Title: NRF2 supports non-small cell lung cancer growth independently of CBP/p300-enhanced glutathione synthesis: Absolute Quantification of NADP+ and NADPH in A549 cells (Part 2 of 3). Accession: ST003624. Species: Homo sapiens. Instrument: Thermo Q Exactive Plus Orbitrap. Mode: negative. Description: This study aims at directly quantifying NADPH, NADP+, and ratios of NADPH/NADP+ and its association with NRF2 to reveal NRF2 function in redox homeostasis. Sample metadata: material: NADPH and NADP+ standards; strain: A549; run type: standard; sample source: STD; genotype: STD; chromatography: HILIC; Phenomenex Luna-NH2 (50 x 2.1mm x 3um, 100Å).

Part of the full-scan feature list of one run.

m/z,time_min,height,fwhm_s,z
278.930,1.36,5.7e4,15,-
180.973,1.36,5.2e4,11,-
540.946,1.36,4.6e4,14,-
382.956,1.36,4.3e4,12,-
248.987,1.36,3.2e4,15,-
172.966,1.36,2.8e4,3,-
318.930,1.37,1.1e5,9,-
118.967,1.37,1.2e5,17,-
178.949,1.37,8.8e4,12,-
135.030,1.37,5.6e4,11,-
464.959,1.37,4.3e4,12,-
334.066,1.37,3.8e4,10,-
513.307,1.37,3.5e4,13,-
546.962,1.37,3.1e4,10,-
75.009,1.37,2.8e4,13,-
152.978,1.38,9.6e4,15,-
202.977,1.38,6.4e4,2,-
137.036,1.38,6.0e4,11,-
234.982,1.38,3.6e4,16,-
220.960,1.39,7.6e4,13,-
257.962,1.39,4.1e4,9,-
332.059,1.39,3.9e4,10,-
176.952,1.39,3.0e4,10,-
333.062,1.39,7.6e5,10,-
172.994,1.39,2.5e5,15,1
105.020,1.39,5.9e4,10,-
498.315,1.39,3.5e4,10,-
332.946,1.40,2.5e5,14,1
338.962,1.40,1.4e5,10,-
401.050,1.40,3.2e4,7,-
68.996,1.40,1.9e5,11,-
194.989,1.40,1.8e5,18,-
161.981,1.40,5.0e4,18,-
126.997,1.40,4.9e4,4,-
434.981,1.41,1.1e5,11,-
276.992,1.41,9.1e4,13,-
248.978,1.41,6.5e4,5,-
164.970,1.41,2.9e4,31,-
270.975,1.41,9.7e5,11,1
208.065,1.41,6.3e4,14,-
516.985,1.41,5.6e4,13,-
414.949,1.41,5.6e4,7,-
636.965,1.41,4.3e4,10,-
160.977,1.42,1.0e6,23,-
203.991,1.42,8.7e5,59,-
346.961,1.42,4.1e5,6,-
256.910,1.42,4.1e4,4,-
200.129,1.42,3.3e4,2,-
209.046,1.42,2.8e4,15,-
155.947,1.42,6.7e5,2,-
76.970,1.42,2.4e5,7,-
352.978,1.42,1.9e5,11,1
496.952,1.42,3.0e4,9,-
73.030,1.43,2.5e5,3,-
166.994,1.43,1.9e5,32,-
142.975,1.43,6.6e4,12,-
66.011,1.43,3.7e4,4,-
185.972,1.43,3.0e4,7,-
187.010,1.44,3.8e5,71,-
206.980,1.44,3.7e5,56,-
141.011,1.44,1.8e5,2,-
293.176,1.44,1.1e5,56,-
428.964,1.44,9.3e4,9,-
406.986,1.44,5.4e4,26,-
415.065,1.44,4.5e4,6,-
347.964,1.44,4.2e4,7,-
60.020,1.44,4.0e4,3,-
324.983,1.44,3.6e4,16,-
373.011,1.44,3.6e4,12,-
61.020,1.45,5.8e4,3,-
172.072,1.45,5.0e4,7,-
592.971,1.45,3.1e4,10,-
205.983,1.45,2.9e4,6,-
96.978,1.45,2.7e4,19,-
204.984,1.45,1.1e5,13,-
172.107,1.45,4.2e4,8,-
200.129,1.45,3.6e4,1,-
142.020,1.46,1.3e6,2,-
155.947,1.46,7.0e5,4,-
510.967,1.46,4.6e4,8,-
150.003,1.46,3.7e4,4,-
143.072,1.46,3.2e4,14,-
450.980,1.46,3.0e4,5,-
116.929,1.46,3.2e5,28,-
76.970,1.47,2.8e5,3,-
172.110,1.47,3.7e4,13,-
217.050,1.47,2.9e4,4,-
129.006,1.47,8.7e4,12,-
227.201,1.47,7.4e4,36,-
247.041,1.47,5.5e4,11,-
413.003,1.47,3.6e4,10,-
171.139,1.47,3.3e4,19,-
204.991,1.48,2.0e5,15,-
105.046,1.48,1.5e5,41,-
126.997,1.48,8.5e4,6,-
410.988,1.48,7.3e4,14,-
91.030,1.48,6.9e4,24,-
300.965,1.48,3.4e4,8,-
109.986,1.48,3.1e4,5,-
288.909,1.48,2.9e4,7,-
284.991,1.48,1.6e6,14,1
209.005,1.48,5.7e5,9,-
284.268,1.48,2.1e5,25,-
256.236,1.48,1.5e5,42,-
291.008,1.48,1.3e5,9,-
531.000,1.48,7.3e4,20,-
88.041,1.48,4.2e4,4,-
103.040,1.48,3.5e4,11,-
93.035,1.48,3.5e4,39,-
253.217,1.48,2.9e4,3,-
73.030,1.49,3.8e5,2,-
366.994,1.49,3.5e5,11,1
448.997,1.49,1.7e5,19,1
202.978,1.49,1.0e5,12,-
165.041,1.49,9.2e4,6,-
494.302,1.49,5.0e4,9,-
269.249,1.49,3.1e4,6,-
207.984,1.49,3.0e4,2,-
301.238,1.49,2.8e4,10,-
138.020,1.49,2.8e4,20,-
78.966,1.49,2.8e4,10,-
96.977,1.49,1.3e5,14,-
281.249,1.49,7.6e4,10,-
157.054,1.49,7.3e4,11,-
288.984,1.49,3.9e4,8,-
200.110,1.49,3.4e4,4,-
222.976,1.49,2.8e4,1,-
76.970,1.50,3.0e5,1,-
149.046,1.50,3.2e4,17,-
205.983,1.50,2.8e4,5,-
195.051,1.51,1.6e5,8,-
126.997,1.51,7.0e4,8,-
172.066,1.51,3.9e4,14,-
191.035,1.51,3.8e4,25,-
137.987,1.51,3.1e4,6,-
202.030,1.51,4.4e4,3,-
329.270,1.51,3.3e4,23,-
160.912,1.51,3.1e4,30,-
196.903,1.51,2.9e4,5,-
254.091,1.51,2.9e4,7,-
124.002,1.52,1.8e5,11,-
248.978,1.52,7.2e4,2,-
165.056,1.52,3.9e4,12,-
310.956,1.52,3.6e4,6,-
118.030,1.52,3.2e4,11,-
238.994,1.52,3.1e4,3,-
137.025,1.52,2.8e4,16,-
221.046,1.52,2.7e4,27,-
283.264,1.53,9.4e5,41,-
255.233,1.53,8.6e5,46,-
112.986,1.53,7.0e5,2,-
61.021,1.53,7.1e4,2,-
156.051,1.53,4.3e4,3,-
156.064,1.53,4.0e4,2,-
210.977,1.53,3.8e4,16,-
525.308,1.53,3.0e4,15,-
250.145,1.53,2.9e4,11,-
160.008,1.53,2.8e4,11,-
216.979,1.53,4.5e4,3,-
217.031,1.53,3.3e4,6,-
101.061,1.53,3.0e4,5,-
76.970,1.54,2.8e5,3,-
210.008,1.54,5.1e4,13,-
172.955,1.54,5.1e4,3,-
216.973,1.54,4.1e4,5,-
600.970,1.54,3.0e4,12,-
155.002,1.54,1.9e5,6,-
216.989,1.54,1.4e5,6,-
217.036,1.54,3.6e4,4,-
172.112,1.54,3.2e4,13,-
98.972,1.54,2.9e4,4,-
175.043,1.55,1.3e6,10,-
443.983,1.55,3.6e4,14,-
216.935,1.55,2.9e4,9,-
172.040,1.55,2.9e4,2,-
242.176,1.55,2.7e4,18,-
154.943,1.55,5.5e4,4,-
73.030,1.56,4.2e5,1,-
76.970,1.56,3.0e5,3,-
127.007,1.56,3.8e4,2,-
193.035,1.56,3.2e4,5,-
345.016,1.57,7.5e4,16,-
157.054,1.57,6.7e4,6,-
164.003,1.57,6.5e4,22,-
154.941,1.57,4.8e4,8,-
482.973,1.57,4.7e4,17,-
314.969,1.57,3.7e4,7,-
330.947,1.57,3.3e4,11,-
155.947,1.57,6.9e5,4,-
527.323,1.57,3.0e4,8,-
559.951,1.57,2.7e4,9,-
503.005,1.58,6.2e4,12,-
242.980,1.58,6.0e4,6,-
606.987,1.58,5.8e4,16,-
172.105,1.58,4.8e4,7,-
150.003,1.58,4.3e4,19,-
400.969,1.58,4.0e4,15,-
174.984,1.58,3.8e4,6,-
141.030,1.58,3.4e4,3,-
526.966,1.58,3.1e4,4,-
